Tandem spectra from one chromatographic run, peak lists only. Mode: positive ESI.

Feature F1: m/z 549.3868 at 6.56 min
107.9524 24, 125.1011 20, 131.0865 28, 173.0506 25, 208.8889 18, 216.9221 16, 238.9076 18, 269.0560 16, 281.2926 22, 298.3536 25, 304.8140 18, 410.1436 22, 413.2960 20, 415.2229 18, 449.9738 21, 459.8046 17, 483.3914 20, 506.4551 17, 546.4077 45, 547.3920 41, 547.4528 28, 549.3867 100

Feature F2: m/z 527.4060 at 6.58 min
80.9488 7, 83.0871 8, 137.0546 8, 190.8887 7, 190.9117 17, 213.0154 9, 214.0648 7, 251.1421 9, 291.8868 10, 302.8012 7, 308.1407 7, 340.2863 7, 342.7697 10, 343.7820 7, 355.1606 8, 421.2492 7, 432.3116 8, 462.9864 7, 487.3662 8, 489.4667 10, 525.4904 8, 527.4083 100

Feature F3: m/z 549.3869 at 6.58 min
81.0714 14, 82.9462 41, 126.0267 17, 164.0840 13, 201.1239 18, 224.9081 16, 229.0805 10, 247.0911 16, 346.0557 14, 349.8443 17, 361.9397 10, 367.9866 15, 380.7183 10, 416.4090 12, 497.4314 11, 505.4526 14, 521.8361 13, 546.3799 16, 546.4467 29, 547.4508 29, 547.4874 16, 549.3915 100

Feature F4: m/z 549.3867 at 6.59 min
107.9671 13, 181.9492 12, 257.1680 12, 283.2670 10, 295.1859 15, 297.1886 12, 298.3452 28, 299.3515 16, 305.1315 16, 313.1706 13, 362.9439 11, 376.8518 12, 399.0466 9, 419.9641 13, 437.1932 12, 462.3638 11, 471.3764 9, 501.4106 13, 547.2533 10, 547.3368 14, 547.4011 11, 549.3842 100

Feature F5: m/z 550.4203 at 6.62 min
82.9447 61, 124.0855 50, 157.0992 55, 164.1500 55, 173.1282 100, 187.1479 66, 215.1642 53, 229.1581 62, 253.1873 50, 257.0354 48, 260.9828 50, 263.1671 56, 275.1967 50, 283.0074 55, 292.1744 62, 299.3440 72, 381.7288 67, 385.1880 58, 386.8592 53, 404.9693 55, 472.3422 50, 547.4703 59

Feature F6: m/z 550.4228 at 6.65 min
80.9493 73, 82.9442 82, 99.1159 78, 109.9689 55, 119.0868 59, 136.0473 80, 146.1031 67, 155.0394 61, 173.0048 94, 197.1366 100, 214.1694 67, 216.9164 65, 226.9484 61, 237.1577 67, 283.2770 55, 345.8853 63, 357.3107 75, 398.8515 94, 458.3627 71, 460.5637 61, 536.4694 59, 547.4375 65

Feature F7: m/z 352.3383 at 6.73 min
75.0258 21, 81.0705 10, 126.0352 13, 133.1059 11, 147.1218 10, 158.9685 17, 177.0125 14, 180.1100 9, 198.8664 9, 199.9631 9, 231.2045 9, 245.2321 12, 259.2485 19, 265.1360 11, 305.1365 10, 311.3027 11, 327.3062 8, 329.3242 65, 330.3265 31, 331.3344 32, 334.3526 9, 352.3377 100

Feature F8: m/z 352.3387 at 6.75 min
75.0267 10, 87.0616 4, 90.9763 4, 91.0602 6, 93.0388 6, 111.1171 5, 127.0930 11, 145.1047 12, 147.1182 6, 153.1641 12, 175.1501 7, 232.2151 4, 259.2452 7, 311.3161 7, 328.3828 4, 329.3229 100, 330.3267 11, 347.3318 5, 352.3389 49

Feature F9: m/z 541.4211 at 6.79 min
90.9754 11, 187.0909 8, 190.9700 8, 202.8551 11, 208.8888 11, 232.8901 8, 235.9749 10, 245.1462 11, 250.0724 10, 254.8219 10, 256.2622 8, 310.8029 11, 312.3029 8, 342.7672 10, 354.1703 14, 365.0871 13, 455.9523 12, 502.3210 11, 538.5328 20, 538.8115 16, 539.2885 8, 541.4201 100

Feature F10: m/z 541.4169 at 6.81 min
80.9493 6, 82.9454 6, 107.9679 10, 190.8962 15, 196.8682 11, 210.8903 6, 217.0781 7, 275.9218 6, 285.0678 6, 300.3070 8, 301.2765 8, 311.2922 6, 313.1680 9, 315.9747 6, 387.8232 12, 424.7243 6, 426.7271 6, 456.7440 7, 457.1839 7, 533.9988 7, 538.5452 11, 541.4206 100

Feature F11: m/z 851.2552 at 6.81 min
223.0694 20, 297.0765 26, 298.0801 19, 299.0605 17, 342.7734 15, 355.0663 84, 356.0777 17, 357.0707 13, 359.0164 17, 360.0265 14, 371.1011 100, 372.0973 34, 373.1056 28, 429.0792 29, 430.0760 21, 431.0901 16, 445.1223 24, 446.1220 16, 447.0846 16, 561.5518 11, 776.1891 10, 816.2495 10

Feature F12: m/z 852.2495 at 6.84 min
223.0595 36, 224.0627 41, 282.0564 53, 314.0248 21, 341.0153 45, 341.7971 23, 355.0697 100, 356.0602 37, 357.0790 40, 371.1033 64, 372.0987 54, 373.0890 43, 381.1719 26, 429.0839 39, 445.1241 39, 446.1241 30, 447.1149 29, 504.1139 35, 528.8583 21, 594.3544 21, 647.5860 21, 770.6727 22

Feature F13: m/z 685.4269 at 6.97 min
216.9204 67, 226.9507 74, 280.1249 65, 314.9922 67, 317.2052 83, 322.9959 61, 329.9524 89, 342.7729 63, 361.0186 67, 461.8366 67, 462.1891 65, 466.9832 70, 479.7353 78, 486.2986 70, 511.3488 72, 614.2164 100, 617.5803 80, 625.4236 67, 647.4255 93, 651.4515 70, 677.1164 61, 683.4520 61

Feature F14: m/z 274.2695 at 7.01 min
80.9504 100, 90.9778 37, 107.9655 26, 147.0016 55, 257.2575 49

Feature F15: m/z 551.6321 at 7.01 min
80.9450 7, 157.9846 12, 216.1030 8, 222.8386 6, 235.1146 8, 252.1432 6, 286.9599 7, 298.3351 11, 314.9821 8, 320.9995 7, 343.2261 7, 380.8144 8, 412.9661 7, 421.9675 7, 457.0539 8, 464.9641 6, 489.7998 8, 490.9858 7, 513.1765 7, 548.6213 9, 549.9564 11, 551.6293 100

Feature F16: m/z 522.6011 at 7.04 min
82.9445 10, 107.9666 11, 133.9696 12, 142.9454 12, 206.9149 11, 216.9214 11, 222.8630 13, 223.0934 10, 255.1552 9, 282.9718 10, 288.9063 12, 300.1205 12, 324.8059 11, 330.8414 11, 352.7992 11, 353.1307 11, 357.9695 12, 375.2108 10, 405.1952 10, 407.2135 16, 520.3657 10, 522.5933 100

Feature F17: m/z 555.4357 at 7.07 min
167.1032 11, 171.1182 11, 176.9749 11, 223.1041 14, 233.1581 11, 236.0935 12, 242.0673 10, 259.2125 11, 262.0751 14, 277.1881 11, 308.9811 16, 313.8701 14, 355.9154 11, 385.2463 14, 443.0318 13, 461.3787 12, 462.9270 12, 552.6322 47, 553.2672 14, 553.4336 11, 553.4960 16, 555.4420 100

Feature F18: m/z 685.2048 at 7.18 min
142.9373 54, 160.9798 46, 175.0317 40, 206.8934 41, 216.9151 41, 280.8286 40, 290.9303 41, 310.1274 40, 341.0128 94, 343.0141 51, 356.0774 61, 386.2174 51, 386.8997 45, 430.0845 82, 431.0854 100, 438.2031 42, 458.9953 58, 551.1609 45, 598.1661 49, 628.4604 59, 683.4282 64, 685.1975 100

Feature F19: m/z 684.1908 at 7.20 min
142.9374 81, 149.0474 61, 216.9290 86, 226.0416 74, 226.9496 81, 250.2584 60, 256.8245 72, 281.0487 81, 284.8400 63, 301.0581 89, 341.0179 100, 343.0141 67, 350.8151 65, 355.0804 82, 397.3495 65, 429.1066 61, 430.0886 77, 569.3779 97, 643.0286 61, 664.9893 84, 670.5258 68, 680.4225 63

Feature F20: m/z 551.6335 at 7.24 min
80.9477 5, 112.9549 6, 142.9386 34, 162.0197 5, 185.1519 6, 196.8612 5, 213.9854 5, 216.9146 7, 220.1171 5, 251.0612 5, 255.9969 6, 268.9610 5, 297.8611 5, 298.3452 16, 307.8695 5, 321.2393 5, 321.3064 6, 422.8651 5, 487.9411 5, 494.4182 5, 511.2803 17, 551.6331 100

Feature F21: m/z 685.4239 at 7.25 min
80.9495 72, 222.8738 57, 225.0388 52, 239.1152 62, 252.9222 57, 267.1185 58, 280.8388 100, 287.0758 53, 355.9174 62, 360.0177 55, 401.8720 58, 412.1317 63, 423.8421 53, 427.0093 53, 470.8976 82, 504.3377 57, 505.0181 53, 514.7491 78, 646.9382 87, 651.1996 92, 676.3032 57, 682.5405 53

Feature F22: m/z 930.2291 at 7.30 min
227.0417 44, 302.8086 42, 307.8943 44, 308.8602 45, 329.0262 48, 361.0359 41, 372.0971 41, 430.0916 51, 454.8358 41, 460.6939 42, 467.8622 45, 468.8051 42, 503.1246 49, 548.1537 45, 569.3502 52, 605.4213 52, 610.9603 45, 743.1652 45, 836.8008 63, 859.4904 58, 901.6462 52, 930.2197 100

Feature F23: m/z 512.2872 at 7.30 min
118.9759 9, 142.9380 100, 144.9370 7, 148.9510 7, 148.9799 8, 149.0217 9, 156.8807 9, 158.0046 8, 176.0663 11, 190.0567 7, 208.8923 11, 210.8882 8, 216.9236 15, 250.8673 8, 261.0671 8, 281.1299 9, 303.0338 10, 344.9236 8, 371.7911 8, 394.3353 8, 444.7986 8, 509.4909 8

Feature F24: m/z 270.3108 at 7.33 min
102.1316 100, 141.8885 70, 161.9685 43, 187.2260 50, 255.2474 84

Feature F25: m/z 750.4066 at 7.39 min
90.9789 9, 150.0651 10, 194.0859 13, 200.9846 8, 236.1235 8, 243.9399 9, 272.2613 9, 299.0270 9, 385.0842 11, 416.9866 13, 442.8696 12, 473.1325 9, 605.0499 9, 611.7127 8, 673.5211 11, 693.3524 23, 694.3426 9, 709.3350 11, 709.3851 100, 710.3820 23, 711.3809 45, 712.3791 26

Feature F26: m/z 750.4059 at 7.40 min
128.9540 11, 150.1010 16, 164.9182 17, 219.1068 10, 244.9394 15, 250.1740 11, 284.9123 12, 304.8030 11, 331.1395 13, 410.8532 12, 413.7887 10, 459.0969 10, 487.1910 10, 539.1226 10, 639.2974 13, 693.3513 31, 695.3542 11, 709.3834 100, 710.3863 63, 711.3854 45, 712.3833 30, 747.3497 12

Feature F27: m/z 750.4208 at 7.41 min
147.1211 12, 164.9233 21, 216.9247 17, 226.9612 18, 329.1013 16, 331.1444 16, 334.8635 18, 434.1006 16, 476.7933 15, 491.8670 13, 503.8842 13, 627.0146 13, 693.3475 38, 693.3949 20, 694.3486 22, 695.3482 19, 696.3501 12, 709.3847 100, 710.3832 99, 711.3787 70, 712.3898 35, 713.3939 21

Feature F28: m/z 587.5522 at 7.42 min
80.9506 12, 82.9458 12, 184.8881 14, 197.0208 8, 200.9527 20, 216.9182 6, 256.9538 6, 291.8710 9, 298.0349 11, 334.9270 9, 344.7714 6, 344.9343 7, 391.7955 6, 411.0338 8, 420.8809 10, 440.9227 6, 468.7202 9, 493.8440 7, 517.2023 7, 580.2800 9, 585.4549 35, 587.5548 100

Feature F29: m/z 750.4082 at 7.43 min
90.9738 8, 142.9358 8, 149.9660 12, 158.9633 10, 197.0241 8, 218.9175 11, 232.9029 11, 280.8976 9, 286.8419 9, 331.1436 33, 338.9069 8, 354.9791 9, 479.8630 9, 653.3129 10, 654.3053 12, 693.3481 21, 694.3616 18, 695.3547 23, 709.3809 87, 710.3839 100, 711.3853 70, 712.3769 22

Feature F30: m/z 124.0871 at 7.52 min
82.0682 5, 83.0630 13, 84.9468 6, 99.9468 5, 115.9611 23, 116.9735 13, 124.0886 100

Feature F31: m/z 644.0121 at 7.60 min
234.8936 6, 238.8623 4, 268.7754 4, 302.8062 6, 423.9620 8, 453.7521 4, 496.0904 8, 507.6806 5, 551.1790 6, 553.7429 10, 561.7964 6, 579.6870 11, 591.7550 4, 593.8069 7, 599.1964 6, 606.1375 3, 644.0109 100

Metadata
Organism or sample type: Homo sapiens
MS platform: maXis
Project: DrugMetabolism
